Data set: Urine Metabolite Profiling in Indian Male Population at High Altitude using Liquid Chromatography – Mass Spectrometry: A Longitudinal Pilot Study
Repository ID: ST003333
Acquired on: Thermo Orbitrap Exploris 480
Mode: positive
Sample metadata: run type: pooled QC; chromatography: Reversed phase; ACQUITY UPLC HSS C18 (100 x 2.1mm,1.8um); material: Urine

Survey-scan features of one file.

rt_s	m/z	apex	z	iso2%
560	101.0710	5.5e6	-	-
560	512.4162	1.8e7	1	5
560	468.3901	1.3e7	1	4
561	424.3639	9.3e6	1	-
561	380.3376	4.2e6	1	-
561	121.0721	2.6e6	-	-
564	516.3324	3.8e6	1	-
565	507.2722	1.2e7	1	5
565	523.2461	7.9e6	1	-
565	498.4886	6.9e6	1	-
565	585.3539	2.8e6	1	-
568	102.1278	1.7e7	-	-
570	790.5887	3.5e6	1	12
570	672.4894	3.4e6	1	-
570	129.0660	2.7e6	-	-
571	746.5624	6.2e6	1	10
572	658.5100	1.8e7	1	8
572	702.5363	1.0e7	1	11
572	101.0710	7.3e6	-	-
572	628.4632	4.8e6	1	-
573	336.3264	8.5e6	1	-
573	584.4371	6.6e6	1	5
573	146.0813	4.3e6	-	-
574	143.0816	2.5e6	-	-
575	540.4110	7.7e6	1	-
575	118.0863	6.0e6	-	-
576	101.0710	7.4e6	-	-
577	438.3794	2.3e7	1	4
577	394.3531	1.4e7	1	3
577	496.3849	5.5e6	1	-
577	377.3266	5.1e6	1	-
577	146.0813	3.9e6	-	-
577	443.3347	3.4e6	1	-
577	487.3610	2.5e6	1	-
577	422.3845	2.4e6	1	-
578	352.3213	2.1e7	1	2
578	397.3792	7.8e6	1	-
578	465.3801	5.0e6	1	-
578	374.3032	3.6e6	1	-
578	570.5458	3.3e6	1	-
578	350.3268	3.0e6	1	-
578	378.3581	2.6e6	1	-
579	452.3587	2.7e6	1	-
580	496.5093	3.6e6	-	-
581	129.0659	2.7e6	-	-
583	730.5311	2.6e6	1	-
584	686.5050	3.7e6	1	9
585	102.1277	1.9e7	-	-
585	540.4991	1.1e7	1	-
585	171.1493	2.4e6	-	-
586	642.4787	5.6e6	1	7
587	598.4527	7.6e6	1	6
587	716.5519	3.3e6	1	10
587	310.3106	2.5e6	1	-
588	356.3526	2.2e7	1	-
588	469.4117	1.4e7	1	-
588	378.3346	1.1e7	1	-
588	554.4265	1.1e7	1	6
588	672.5257	6.4e6	1	9
588	510.5249	3.2e6	-	-
589	628.4995	9.5e6	1	8
589	101.0710	8.8e6	-	-
589	401.4106	7.7e6	1	-
590	540.4474	2.2e7	1	5
590	584.4735	1.5e7	1	7
590	510.4005	8.9e6	1	7
591	452.3951	1.9e7	1	5
591	466.5351	6.9e6	1	-
591	466.3743	4.8e6	1	-
591	391.3423	3.2e6	1	-
592	408.3688	9.5e6	1	-
592	457.3505	6.4e6	1	-
592	501.3767	6.2e6	1	-
592	545.4029	3.5e6	1	-
592	413.3242	2.8e6	-	-
592	436.4002	2.5e6	1	-
592	364.3425	2.4e6	1	-
593	353.2666	3.1e6	-	-
594	371.1016	1.4e7	-	-
594	537.1498	5.8e6	1	23
594	422.3481	2.7e6	-	-
595	372.1004	3.2e6	-	-
596	598.5771	5.9e6	1	-
597	124.0870	4.3e6	-	-
598	102.1278	2.2e7	-	-
598	656.4946	2.6e6	1	-
599	354.3370	2.6e6	1	-
599	612.4684	2.8e6	1	-
600	568.4423	3.4e6	1	-
601	124.0870	4.7e6	-	-
601	524.4162	3.4e6	1	-
601	598.5771	2.7e6	1	-
604	568.5303	1.1e7	1	7
607	166.0976	2.5e6	-	-
608	568.5667	1.5e7	1	7
608	124.0870	6.3e6	-	-
609	101.0710	1.1e7	-	-
610	494.5665	1.3e7	1	7
610	171.1493	3.1e6	1	-
610	374.2906	2.4e6	-	-
613	422.3037	3.4e6	1	-
613	484.4114	2.6e6	1	-
615	124.0870	5.0e6	-	-
615	649.1242	3.9e6	1	39
615	633.1503	3.2e6	1	33
615	371.1016	2.7e6	1	17
616	656.2263	3.8e6	1	34
617	102.1278	2.3e7	-	-
619	136.0482	1.1e7	-	-
619	227.1253	5.6e6	-	-
619	381.2980	3.3e6	1	-
623	124.0870	9.0e6	-	-
623	166.0976	2.6e6	-	-
628	330.2642	1.3e7	-	-
628	504.3607	6.7e6	1	-
628	166.0976	2.7e6	-	-
628	519.3353	2.4e6	1	-
629	596.5616	4.9e6	1	11
630	522.5978	7.8e6	1	9
633	331.2675	2.6e6	1	-
636	596.5981	6.8e6	1	9
637	730.2450	6.2e6	1	42
638	707.1691	7.7e6	1	39
638	723.1430	7.2e6	1	44
640	166.0976	2.5e6	-	-
642	124.0870	9.4e6	-	-
645	136.0483	6.4e6	-	-
658	124.0870	8.0e6	-	-
659	101.0710	1.0e7	-	-
660	122.0965	2.6e6	-	-
662	797.1619	1.4e7	1	53
662	781.1879	1.1e7	1	51
662	776.2326	9.7e6	1	49
662	804.2639	3.7e6	1	52
663	550.6291	5.3e6	1	9
665	124.0870	1.1e7	-	-
666	227.1253	5.2e6	-	-
667	136.0482	1.4e7	-	-
667	338.3421	1.0e7	1	2
671	144.9823	2.3e6	-	-
674	101.0710	9.5e6	-	-
681	124.0870	7.0e6	-	-
681	227.1254	5.1e6	-	-
684	124.0870	1.1e7	-	-
685	227.1254	4.8e6	-	-
686	536.1660	3.7e6	1	26
691	871.1807	1.2e7	1	67
691	855.2068	1.0e7	1	56
691	101.0710	1.0e7	-	-
692	124.0870	1.1e7	-	-
692	850.2515	6.8e6	1	55
692	122.0965	2.8e6	-	-
693	136.0482	1.5e7	-	-
702	144.9823	2.7e6	-	-
718	136.0483	1.9e7	-	-
721	610.1845	1.1e7	1	32
725	136.0482	1.9e7	-	-
728	122.0965	2.7e6	-	-
731	945.1995	9.0e6	1	81
731	929.2255	6.7e6	1	67
731	122.0965	2.7e6	-	-
732	924.2702	4.1e6	1	65
733	101.0710	1.0e7	-	-
733	685.4356	2.1e7	1	10
733	708.5116	1.2e7	1	12
733	776.5127	1.0e7	1	13
733	701.4098	5.8e6	1	8
733	663.4539	2.4e6	1	11
734	680.4806	3.2e6	1	13
734	798.4947	2.7e6	1	14
738	136.0482	2.0e7	-	-
741	122.0965	2.7e6	-	-
742	152.0222	3.0e6	-	-
745	101.0710	1.0e7	-	-
747	136.0483	2.0e7	-	-
747	152.0222	3.1e6	-	-
751	136.0482	2.1e7	-	-
751	101.0710	1.0e7	-	-
751	122.0965	2.8e6	-	-
753	124.0870	7.3e6	-	-
756	136.0483	2.1e7	-	-
759	136.0482	2.1e7	-	-
764	684.2033	3.6e6	1	36
764	152.0222	3.3e6	-	-
764	122.0965	3.1e6	-	-
769	124.0870	8.1e6	-	-
774	101.0710	1.1e7	-	-
779	124.0870	7.9e6	-	-
779	122.0965	3.0e6	-	-
780	101.0710	1.1e7	-	-
783	124.0870	9.0e6	-	-
785	101.0710	1.1e7	-	-
786	124.0870	7.8e6	-	-
786	1019.2186	6.6e6	1	81
786	1003.2447	4.8e6	1	84
786	998.2893	2.8e6	1	71
792	101.0710	1.1e7	-	-
798	101.0710	1.1e7	-	-
799	136.0482	2.2e7	-	-
804	124.0870	8.3e6	-	-
809	136.0482	2.3e7	-	-
815	152.0222	3.1e6	-	-
816	136.0482	2.3e7	-	-
817	101.0710	1.2e7	-	-
823	136.0483	2.2e7	-	-
827	101.0710	1.1e7	-	-
829	124.0870	8.5e6	-	-
831	122.0965	2.9e6	-	-
832	207.1106	2.6e6	-	-
833	136.0482	2.3e7	-	-
843	101.0710	1.7e7	1	-
843	122.0965	3.8e6	-	-
845	144.9823	2.1e7	-	-
845	304.8946	1.5e7	1	-
845	146.9805	9.9e6	-	-
845	111.0201	7.1e6	-	-
845	158.9618	6.1e6	-	-
845	165.1137	4.6e6	-	-
845	178.1228	3.0e6	-	-
845	217.1049	2.7e6	-	-
846	101.0710	2.2e7	1	-
846	160.9645	2.1e7	1	-
846	100.5100	1.8e7	-	-
846	119.5230	1.8e7	-	-
846	167.0129	1.4e7	-	-
846	186.9812	1.3e7	-	-
846	100.5264	1.3e7	-	-
846	102.0339	1.2e7	-	-
846	111.5368	9.5e6	-	-
846	287.8891	9.4e6	-	-
846	144.9922	9.3e6	-	-
846	111.5219	8.5e6	-	-
846	165.9830	7.8e6	-	-
846	143.9591	7.6e6	-	-
846	100.0288	6.6e6	-	-
846	166.0976	6.4e6	-	-
846	169.9775	6.3e6	-	-
846	186.0188	5.9e6	-	-
846	131.5336	5.7e6	-	-
846	125.0710	5.7e6	-	-
846	121.9663	5.6e6	-	-
846	113.0168	5.6e6	-	-
846	108.0150	5.4e6	-	-
846	143.0816	5.3e6	-	-
846	138.9955	4.7e6	-	-
846	195.9936	4.6e6	-	-
846	179.9856	4.3e6	-	-
846	140.9958	4.3e6	-	-
846	223.9886	4.3e6	-	-
846	112.9669	4.1e6	-	-
846	122.9641	3.9e6	-	-
846	155.9856	3.7e6	-	-
846	328.9157	3.6e6	-	-
846	143.9810	3.5e6	-	-
846	165.9911	3.4e6	-	-
846	143.9970	3.3e6	-	-
846	140.9618	3.0e6	-	-
846	200.9725	2.8e6	-	-
846	178.9751	2.8e6	-	-
846	116.9720	2.6e6	-	-
846	145.9546	2.6e6	-	-
846	121.0397	2.6e6	-	-
846	173.9962	2.5e6	-	-
847	128.9509	9.3e6	-	-
847	105.0335	8.5e6	-	-
847	129.0659	7.8e6	-	-
847	131.9743	6.0e6	-	-
847	108.5126	4.8e6	-	-
847	186.9564	3.3e6	-	-
847	205.9622	3.1e6	-	-
848	180.0657	1.1e7	-	-
848	130.0500	8.5e6	-	-
848	172.9565	7.4e6	-	-
850	191.9623	5.2e6	-	-
856	114.0683	3.0e6	-	-
875	105.0335	1.0e7	-	-
876	128.0455	3.4e6	-	-
877	180.0656	1.5e7	-	-
879	115.0698	6.3e6	-	-
880	146.0813	4.2e6	-	-
889	113.9638	3.2e6	-	-
893	180.0656	2.1e7	-	-
893	105.0335	1.6e7	-	-
893	146.0813	4.4e6	-	-
900	141.9587	2.6e6	-	-
902	121.0721	3.6e6	-	-
910	128.0456	4.5e6	-	-
915	105.0335	1.6e7	-	-
918	128.0456	4.8e6	-	-
919	180.0657	2.2e7	-	-
920	146.0813	4.1e6	-	-
924	180.0657	2.0e7	-	-
925	128.0456	4.3e6	-	-
928	114.0647	3.7e6	-	-
930	180.0656	1.9e7	-	-
934	180.0657	2.0e7	-	-
934	105.0335	1.5e7	-	-
940	105.0335	1.4e7	-	-
947	105.0335	1.3e7	-	-
